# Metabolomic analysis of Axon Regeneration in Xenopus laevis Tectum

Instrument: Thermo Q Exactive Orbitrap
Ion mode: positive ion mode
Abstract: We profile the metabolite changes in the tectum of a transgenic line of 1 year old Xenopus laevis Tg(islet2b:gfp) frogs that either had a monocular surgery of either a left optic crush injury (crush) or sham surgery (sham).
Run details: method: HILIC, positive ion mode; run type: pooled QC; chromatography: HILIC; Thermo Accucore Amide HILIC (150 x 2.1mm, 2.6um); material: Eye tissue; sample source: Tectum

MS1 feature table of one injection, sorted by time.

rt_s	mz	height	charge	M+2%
145	196.125	4.9e4	-	-
145	178.122	4.8e4	-	-
145	309.226	4.8e4	-	-
145	125.071	4.8e4	-	-
145	258.306	4.5e4	-	-
145	444.307	4.4e4	-	-
145	160.133	4.4e4	-	-
145	680.478	4.3e4	-	-
145	482.403	4.3e4	-	-
145	329.235	4.2e4	-	-
145	269.214	3.9e4	-	-
145	103.131	3.4e4	-	-
147	740.461	3.4e5	1	-
147	284.322	2.0e5	-	-
147	332.319	1.3e5	-	-
147	400.304	1.2e5	-	-
147	322.134	1.0e5	-	-
147	75.094	4.7e4	-	-
147	309.245	4.7e4	-	-
147	98.071	3.5e4	-	-
148	298.185	1.8e5	-	-
148	270.278	1.4e5	-	-
148	206.102	1.1e5	-	-
148	281.099	9.0e4	-	-
148	283.174	8.9e4	-	-
148	291.215	7.0e4	-	-
148	240.143	6.2e4	-	-
148	462.296	6.0e4	-	-
148	824.482	5.8e4	-	-
148	736.430	5.8e4	-	-
148	160.096	4.8e4	-	-
148	284.169	4.7e4	-	-
149	152.081	3.4e5	-	-
149	100.087	3.1e5	-	-
149	91.113	2.4e5	-	-
149	134.081	6.5e4	-	-
150	72.081	1.4e5	-	-
151	83.081	9.1e4	-	-
151	105.045	2.6e4	-	-
152	83.074	4.9e4	-	-
